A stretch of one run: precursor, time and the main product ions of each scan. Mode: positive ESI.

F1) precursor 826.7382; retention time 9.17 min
Product m/z|Height
824.0636|6
809.7679|3
809.7233|31
808.6971|5
791.7119|26
767.5920|18
766.6183|4
751.6183|6
741.5994|5
686.6312|4
685.6200|8
643.6287|5
579.5248|8
578.5383|5
578.5168|3
577.5215|14
575.5045|13
566.4816|3
565.5153|16
564.4965|4
563.5051|27
553.5110|9
553.4761|7
552.4772|4
551.4995|33
550.4939|14
549.4882|56
537.4861|100
535.4728|60
525.4830|4
523.4692|24
521.4641|14
509.4600|16
313.2744|6
185.0825|3
184.0735|22

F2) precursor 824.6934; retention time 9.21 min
Product m/z|Height
822.1023|3
822.0134|5
807.7053|19
807.6564|3
789.6993|6
765.6083|3
765.5734|3
764.6424|13
742.5934|3
683.5940|8
607.5277|3
591.5311|8
579.4958|30
579.4650|3
577.5195|100
565.5203|4
565.4891|20
563.5066|46
561.4794|3
553.4487|4
551.4840|77
550.4931|8
549.4888|49
547.4735|4
537.4845|22
535.4713|22
533.4550|12
525.4398|3
523.4730|33
521.4523|6
509.4529|3
507.4414|5
339.2891|6
313.2712|7
299.2579|2
184.0730|40

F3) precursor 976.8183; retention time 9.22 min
Product m/z|Height
976.8221|100
959.7755|1
941.7830|1
941.7407|2
925.8111|1
925.7775|6
916.7081|1
916.6373|1
907.7748|2
894.7023|6
891.7164|3
835.6562|2
835.6080|1
782.7007|4
782.6498|1
782.5628|6
769.6490|1
759.6220|2
759.6060|2
723.5157|1
723.4892|1
677.5372|1
659.5409|1
659.5225|1
643.5242|10
615.5154|1
607.5500|1
606.5469|1
605.5471|2
603.5389|8
603.5152|3
503.4041|2
355.4125|1
354.4095|1
339.2881|2
265.2591|1

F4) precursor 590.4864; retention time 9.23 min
Product m/z|Height
590.4842|37
572.5771|2
354.4089|43
237.0827|100
195.0354|43
134.9776|1
116.9678|5

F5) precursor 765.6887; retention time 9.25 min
Product m/z|Height
765.6856|100
763.2007|1
748.7164|4
703.5971|1
683.6303|1
680.6216|18
666.6708|5
660.6707|2
648.6716|2
540.5336|1
529.5546|1
522.5356|1
59.0626|13

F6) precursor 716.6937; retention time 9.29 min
Product m/z|Height
716.6918|100
699.6063|1
699.5574|1
639.5950|1
634.5983|1
601.5215|2
575.5145|3
575.4852|1
522.5964|1
195.0341|1
59.0628|36

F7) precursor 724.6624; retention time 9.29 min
Product m/z|Height
724.6632|100
707.6359|23
689.6337|86
688.6309|4
535.4696|3
521.4536|3
507.4392|6
493.4237|10
481.4216|4
479.4141|5
465.3953|2
453.3925|9
451.4082|5
450.4045|5
449.3981|2
425.3848|30
424.3878|20
423.3821|7
407.3684|9
341.2946|8
340.2926|19
339.2896|12
315.2805|2
314.2766|3
313.2740|4
285.2579|2
257.2252|2
217.1928|2
203.1801|3
189.1646|2
163.1485|2
149.1321|2
147.1170|2
135.1170|3
121.1013|2
109.1016|2

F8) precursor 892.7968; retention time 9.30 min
Product m/z|Height
892.7892|69
875.7682|27
857.7567|42
839.7446|2
621.5392|3
620.5274|2
605.5401|5
604.5381|4
603.5339|58
602.5248|3
601.5181|3
593.5098|16
592.5002|7
591.4969|2
577.5125|8
576.5059|5
575.5033|100
574.4924|3
573.4897|1
549.4928|1
547.4740|1
339.2896|4
311.2589|1
265.2542|1

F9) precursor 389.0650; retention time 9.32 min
Product m/z|Height
389.0671|6
371.0571|17
329.0076|1
195.0375|100
152.9896|2
134.9796|5
116.9688|29

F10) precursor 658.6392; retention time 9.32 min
Product m/z|Height
658.6459|23
641.5884|2
640.6298|100
550.6334|1
369.3527|8
360.3531|16

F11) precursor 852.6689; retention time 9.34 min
Product m/z|Height
835.7368|18
817.7265|22
793.6224|2
711.6370|3
658.6479|3
607.5294|3
593.5118|4
592.5078|1
591.5362|4
589.5074|1
581.5066|3
580.5082|3
579.4952|13
578.5241|2
578.4823|3
577.5179|38
575.5042|13
567.4896|1
565.5156|12
564.5060|1
563.5031|80
561.4865|24
553.4768|6
552.4684|3
551.5018|11
551.4313|1
550.4882|2
549.4855|21
547.4734|7
537.4891|8
535.4728|36
533.4580|1
313.2725|2
217.0170|1
195.0368|100
116.9686|5

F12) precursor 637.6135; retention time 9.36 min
Product m/z|Height
637.6053|5
635.6188|2
619.6556|100
602.5222|3
369.3936|13
368.3888|10
339.2900|9
313.2722|2
311.2599|2
287.3149|4
286.3110|6
269.3033|28
268.3002|35

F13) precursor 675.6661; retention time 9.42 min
Product m/z|Height
675.6614|13
658.6396|2
640.6279|100
360.3526|16

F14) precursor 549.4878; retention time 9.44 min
Product m/z|Height
549.4857|97
355.4128|100
354.4100|22
354.2718|1
239.2379|1
237.2200|1
195.0354|4

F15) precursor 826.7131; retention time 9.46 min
Product m/z|Height
826.7062|100
809.7361|4
809.7021|2
809.6604|1
808.7672|1
808.7399|3
767.6171|1
766.5869|1
744.5971|1
741.6443|2
685.6091|3
593.5577|2
579.5366|4
577.5132|1
565.5195|17
563.4994|1
555.4467|1
553.5121|1
553.4417|10
552.5034|2
552.4751|2
551.5027|50
550.5196|2
549.4808|2
537.4888|18
535.4709|6
521.4650|3
507.4425|1
505.4038|1
493.4320|1
441.3217|1
354.4047|1
313.2765|4
299.2611|1
262.2554|1
184.0753|3

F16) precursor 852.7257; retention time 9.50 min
Product m/z|Height
835.7285|19
834.7501|1
817.7288|4
793.6095|2
767.6169|3
711.6275|2
705.5692|1
607.5287|12
605.5480|3
595.5247|2
593.5096|5
591.5351|14
581.5113|1
581.4727|2
579.4964|62
578.5235|3
578.4767|1
577.5184|100
575.4999|2
565.5038|21
563.5023|52
561.4882|5
553.4487|16
552.4726|2
551.5013|24
551.4302|2
549.4872|9
537.4855|10
535.4716|8
523.4722|9
467.3293|1
441.3261|2
339.2911|5
327.2927|1
313.2727|4
239.2373|1

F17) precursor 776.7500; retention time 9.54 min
Product m/z|Height
776.7405|100
759.6511|2
758.7365|22
603.5341|3
601.5179|1
589.5184|3
575.5054|3
573.4871|2
561.4862|4
559.4744|1
547.4693|6
545.4583|4
540.5330|18
538.5175|2
535.4720|3
533.4548|8
531.4396|1
522.5240|50
521.4573|1
520.5080|4
519.4374|5
517.4199|1
512.5056|3
507.4401|11
505.4235|14
504.5120|5
494.4927|9
493.4236|2
491.4095|5
479.4080|6
477.3928|8
302.3050|2
284.2940|5
266.2838|3
256.2627|2
184.0718|1

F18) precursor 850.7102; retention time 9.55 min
Product m/z|Height
833.7074|37
832.7695|4
832.7314|9
817.6357|5
815.6917|4
815.6561|10
799.6216|5
745.7130|4
744.6343|4
709.6246|5
615.4637|4
605.5352|7
603.5356|17
593.5565|4
591.5228|10
591.4955|12
579.5302|8
579.4988|9
578.5217|16
577.5031|100
575.5027|23
565.5047|27
563.4953|41
561.4797|5
551.4818|58
550.4899|6
549.4876|28
549.4509|4
547.4778|19
537.4877|12
535.4725|9
533.4493|4
313.2684|5
275.1618|4
205.0844|4
167.0710|6

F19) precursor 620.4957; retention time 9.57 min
Product m/z|Height
426.4680|35
356.3917|1
338.3806|3
195.0364|100
134.9792|2
116.9681|8

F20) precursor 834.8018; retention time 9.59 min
Product m/z|Height
834.7916|81
832.0424|3
817.7429|53
816.7771|1
799.7105|3
776.7652|1
776.7422|1
775.5248|2
603.5324|7
589.4773|2
577.5192|8
575.5024|51
571.4738|1
563.5269|6
563.4671|6
562.5128|2
561.4492|4
553.5311|2
551.5061|4
549.4871|100
547.4724|30
543.4310|1
535.4903|56
534.4882|26
523.4726|2
521.4504|9
339.2921|3
313.2758|2
311.2589|2
309.2805|2
285.2425|1
270.2420|1
184.0706|1
100.1132|1
88.0769|12
59.0629|7

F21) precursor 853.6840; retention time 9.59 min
Product m/z|Height
836.7463|12
836.6799|7
835.7742|5
818.6751|2
809.6393|4
795.6451|5
794.5898|3
771.6330|11
712.6210|3
622.4910|4
608.5248|3
607.5328|3
594.5242|9
593.5071|4
582.4627|5
580.5039|100
579.4979|55
578.5189|7
577.5160|4
566.5190|13
566.4860|20
565.5258|4
565.4891|16
563.5150|3
552.5062|29
552.4705|8
551.5029|19
549.4799|2
538.4964|8
537.4911|4
524.4757|2
508.4434|15
507.4369|12
239.2391|2
184.0754|2
59.0623|5

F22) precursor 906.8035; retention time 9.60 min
Product m/z|Height
906.7979|100
903.8984|1
889.7850|6
871.7725|28
853.7621|2
846.6175|1
635.5496|2
634.5513|1
633.5432|1
633.5117|1
631.5566|1
629.5500|1
619.5256|1
617.5516|2
615.5326|5
609.5364|1
607.5198|15
606.5189|11
605.5329|11
604.5376|5
603.5348|16
601.5195|5
593.5394|1
593.5139|1
592.5139|1
591.5282|8
590.5289|1
589.5178|24
587.5074|1
577.5170|8
576.5003|1
575.5028|4
563.5053|1
561.4882|1
339.2897|1
59.0621|3

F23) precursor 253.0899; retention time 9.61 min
Product m/z|Height
253.0920|9
195.0373|100
193.0058|1
152.9885|3
134.9786|7
116.9689|81
114.9529|3
88.9381|3
59.0634|51

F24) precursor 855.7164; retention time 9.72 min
Product m/z|Height
855.7239|100
838.7715|1
838.7292|3
838.6945|1
837.7914|1
820.7446|1
797.6382|1
796.5832|1
795.6600|1
770.6349|3
751.6048|1
612.5092|2
594.5573|2
586.4861|1
585.5184|1
584.4727|2
583.4616|1
582.4888|2
581.4778|1
580.5405|13
579.5357|6
566.5187|11
565.5202|7
564.5093|1
563.4997|1
554.4478|4
553.4438|2
552.5109|4
551.5088|3
550.4946|1
548.4725|1
545.4446|1
534.4603|1
312.2646|1
184.0703|1
59.0628|3

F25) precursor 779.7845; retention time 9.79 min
Product m/z|Height
762.6704|8
761.7545|31
744.6259|9
578.5198|8
576.5031|16
564.5071|21
563.5002|7
562.4899|18
550.4910|23
549.4865|9
548.4720|30
547.4732|11
541.5400|21
540.5330|14
536.4758|63
535.4705|28
534.4592|30
533.4541|12
523.5272|55
522.5236|26
522.4602|30
521.4575|17
520.4443|24
519.4403|13
510.4563|18
509.4560|9
508.4442|100
507.4410|51
506.4279|21
505.4243|10
494.4281|25
493.4239|13
482.4265|14
481.4232|9
480.4129|35
479.4063|23

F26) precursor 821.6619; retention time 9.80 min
Product m/z|Height
821.6606|100
819.0275|1
804.7790|37
786.7685|5
569.4536|1
567.4390|1
547.4736|1
545.4559|1
540.5349|5
522.5240|11
504.5122|1
284.2946|1

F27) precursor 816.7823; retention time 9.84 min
Product m/z|Height
814.0862|3
799.6799|13
798.7654|2
781.6698|3
603.5335|2
601.5182|4
599.5020|4
577.5180|1
575.5027|34
573.4867|29
571.4706|10
549.4874|17
547.4697|100
545.4547|72
543.4391|6
521.4555|21
519.4398|21
517.4246|22
495.4395|3
493.4243|16
339.2890|3
313.2744|1
311.2585|8
309.2425|1
289.2530|1
285.2418|2
283.2271|2
261.2209|2
237.2218|3
235.2056|2
233.1900|1
219.2106|2
217.1951|1
184.0733|2
135.1170|2
121.1018|2

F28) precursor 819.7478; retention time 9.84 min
Product m/z|Height
817.0931|2
802.6893|17
784.6788|2
761.5800|2
602.5171|2
578.5129|4
577.5090|5
576.5042|20
575.4974|12
574.4904|8
573.4889|4
563.5185|3
552.4935|2
551.4980|2
550.4869|27
549.4806|25
548.4744|100
547.4687|55
546.4572|10
545.4536|6
537.5074|4
524.4626|2
523.4601|3
522.4559|5
521.4509|5
520.4413|18
519.4388|11
518.4286|2
517.4241|1
495.4326|2
494.4308|1
313.2666|2
312.2612|2
311.2579|2
237.2208|3
59.0628|2

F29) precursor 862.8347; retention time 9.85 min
Product m/z|Height
859.9788|1
845.8027|1
845.7432|9
804.7699|2
603.5335|46
591.4960|5
589.4825|3
579.5245|2
577.5179|28
575.5030|100
565.4862|1
563.5180|6
563.4666|6
562.5176|2
551.5042|5
549.4838|13
547.4756|4
523.4639|1
339.2903|1
313.2749|2
265.2501|1
88.0771|17
59.0633|4

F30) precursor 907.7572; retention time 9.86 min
Product m/z|Height
898.6770|3
890.7856|25
872.7744|2
849.6865|2
847.6327|44
825.7015|3
822.6718|10
648.5723|3
636.5613|4
634.5461|56
633.5439|23
620.5344|30
619.5311|14
608.5291|100
607.5289|54
606.5249|63
605.5236|33
604.5414|5
594.5161|4
592.5380|27
591.5347|15
590.5238|2
580.5004|8
579.4924|5
578.5220|61
577.5193|31
576.5197|2
566.5333|3
549.4948|3
521.4564|2
296.2705|2
59.0631|6

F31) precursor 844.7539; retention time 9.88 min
Product m/z|Height
842.0162|4
827.7065|54
809.6949|7
786.6014|4
603.5266|8
602.5224|5
601.5117|16
600.5037|7
599.4994|9
577.5079|26
576.5031|22
575.4984|100
574.4903|38
573.4847|84
572.4729|28
571.4733|13
562.5192|34
549.4799|37
548.4749|22
547.4677|44
546.4594|20
545.4547|39
544.4448|8
523.4621|9
522.4586|10
521.4503|20
520.4413|16
519.4406|6
339.2901|4
313.2661|3
312.2643|6
311.2587|8
261.2202|3
237.2213|3
235.2036|2
184.0732|5

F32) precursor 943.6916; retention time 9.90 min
Product m/z|Height
926.7829|29
908.7786|6
797.6771|2
672.5037|3
671.4966|1
644.5318|16
643.5259|8
642.5144|2
641.5052|2
630.5554|6
629.5451|3
628.5389|3
627.5321|1
626.5266|2
624.5032|2
623.5061|1
622.4849|7
621.4846|4
620.5273|5
619.5318|3
618.5146|3
617.5167|3
606.5514|3
605.5449|2
604.5363|8
603.5321|5
602.5182|3
601.5132|2
598.4902|13
597.4849|10
562.5168|3
339.2871|1
311.2541|2
195.0362|100
134.9781|1
116.9688|5

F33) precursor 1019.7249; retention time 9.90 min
Product m/z|Height
1019.7218|86
1002.7789|1
937.7718|1
847.6692|2
825.6818|89
824.6827|23
823.6962|2
799.6580|1
798.6627|1
797.6838|1
674.5178|2
673.5141|1
547.4623|1
218.0237|2
217.0165|3
195.0365|100
152.9917|1
116.9684|5

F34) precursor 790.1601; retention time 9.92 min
Product m/z|Height
790.1613|2
772.7548|4
732.5397|7
649.5103|10
605.5548|14
549.4824|6
547.4691|34
545.4545|6
523.4662|13
521.4595|30
519.4595|5
519.4326|11
517.4349|4
491.4153|4
490.5142|5
490.4969|3
265.2702|5
186.0842|5
185.0784|16
184.0735|100
124.9995|5
86.0972|2

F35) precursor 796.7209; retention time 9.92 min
Product m/z|Height
796.7188|100
794.1796|1
779.7000|1
655.5665|1
606.5358|1
581.5310|1
580.5286|2
579.5181|5
578.5116|5
577.5067|2
576.5076|1
553.4979|5
552.4973|7
551.4890|10
550.4850|8
549.4765|5
548.4675|1
526.4781|1
525.4672|11
524.4656|19
523.4633|20
522.4554|10
521.4481|4
520.4457|2
499.4710|1
499.4395|1
498.4535|2
497.4401|5
496.4304|5
495.4291|5
494.4305|2
239.2297|1
184.0755|1
59.0632|2

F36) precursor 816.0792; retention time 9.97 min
Product m/z|Height
816.0828|3
814.3098|3
813.2047|2
799.6854|3
798.7581|6
798.0776|3
785.6792|6
785.6607|7
785.6468|3
622.0414|7
621.6735|5
604.0255|9
578.5104|2
573.4882|5
551.5150|2
549.4886|5
547.5057|4
547.4743|17
547.4507|7
545.4728|6
543.4381|3
538.4777|2
517.4228|4
516.5059|18
427.0096|2
250.2517|3
195.0362|4
185.0782|6
184.0733|100
125.0000|4

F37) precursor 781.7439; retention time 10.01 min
Product m/z|Height
779.2083|3
764.6870|5
606.5547|2
592.5369|3
578.5209|20
577.5204|7
566.5231|3
564.5062|36
563.5022|13
552.5074|4
550.4919|47
549.4863|21
538.4917|31
537.4855|16
536.4752|78
535.4713|37
524.4757|19
523.4731|10
522.4595|66
521.4567|32
510.4603|100
509.4565|54
508.4440|72
507.4408|39
496.4446|25
495.4407|15
494.4276|11
493.4245|6
482.4292|35
481.4260|21
480.4163|3
479.4102|2
313.2738|2
285.2419|2
237.2216|2
197.0807|6

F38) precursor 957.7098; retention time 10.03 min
Product m/z|Height
954.7509|2
940.7985|5
940.7557|3
939.8511|4
922.8054|3
899.7077|8
897.6443|2
875.7076|38
850.6992|5
840.8204|3
823.6714|3
799.6747|3
763.6163|1
763.5941|5
762.6235|2
658.5754|2
657.5275|2
649.5355|2
635.5056|1
632.5233|1
627.5435|2
621.5028|2
612.5250|3
612.5020|3
611.5040|6
604.5430|3
311.2421|1
195.0363|100
116.9691|5

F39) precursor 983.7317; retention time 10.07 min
Product m/z|Height
983.7216|97
966.7924|1
966.7481|3
950.7552|1
948.8349|1
925.7615|2
925.7172|6
901.7170|6
901.6921|2
825.7040|3
825.6627|1
801.6721|1
789.6409|6
789.6107|8
788.6046|3
638.5176|6
637.5250|3
637.5005|1
195.0364|100
116.9689|4

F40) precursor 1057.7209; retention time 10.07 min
Product m/z|Height
1057.7108|60
1040.6570|2
997.6824|1
975.7424|1
899.7044|7
863.7408|2
863.7042|13
849.7080|3
195.0365|100
152.9937|1
134.9809|2
116.9694|5

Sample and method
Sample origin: Homo sapiens
Strain: HepG2
Material: cultured liver cells
Method: positive mode QTOF
Data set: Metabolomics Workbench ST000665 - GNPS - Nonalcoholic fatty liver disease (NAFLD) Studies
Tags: Metabolomics Workbench, ST000665, MS analysis
